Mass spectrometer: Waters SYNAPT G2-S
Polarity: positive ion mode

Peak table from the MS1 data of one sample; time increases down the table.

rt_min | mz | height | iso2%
20.45 | 401.237 | 3.2e2 | -
20.47 | 101.009 | 3.6e2 | -
20.47 | 161.096 | 3.3e2 | -
20.48 | 236.167 | 3.8e2 | -
20.48 | 638.390 | 3.4e2 | -
20.49 | 123.080 | 3.2e2 | -
20.50 | 235.170 | 4.7e2 | -
20.50 | 149.025 | 4.9e2 | -
20.50 | 198.939 | 3.5e2 | -
20.51 | 185.112 | 3.3e2 | -
20.55 | 235.168 | 5.1e2 | -
20.57 | 185.116 | 5.0e2 | -
20.57 | 110.009 | 3.7e2 | -
20.58 | 149.023 | 6.6e2 | -
20.58 | 217.105 | 3.7e2 | -
20.59 | 101.009 | 3.9e2 | -
20.60 | 185.114 | 4.7e2 | -
20.60 | 199.180 | 3.2e2 | -
20.60 | 161.096 | 3.1e2 | -
20.61 | 322.209 | 4.1e2 | -
20.62 | 198.940 | 4.0e2 | -
20.62 | 185.117 | 5.2e2 | -
20.63 | 235.170 | 3.6e2 | -
20.63 | 401.235 | 3.9e2 | -
20.64 | 348.239 | 3.4e2 | -
20.64 | 273.166 | 6.9e2 | -
20.64 | 194.117 | 4.0e2 | -
20.64 | 101.008 | 3.8e2 | -
20.64 | 179.106 | 3.3e2 | -
20.67 | 169.134 | 3.6e2 | -
20.67 | 232.989 | 3.3e2 | -
20.69 | 217.104 | 3.6e2 | -
20.70 | 322.210 | 4.4e2 | -
20.71 | 236.170 | 3.2e2 | -
20.72 | 185.113 | 4.6e2 | -
20.72 | 198.938 | 3.2e2 | -
20.72 | 161.096 | 3.6e2 | -
20.73 | 110.009 | 4.0e2 | -
20.73 | 68.982 | 3.5e2 | -
20.74 | 163.040 | 7.1e2 | -
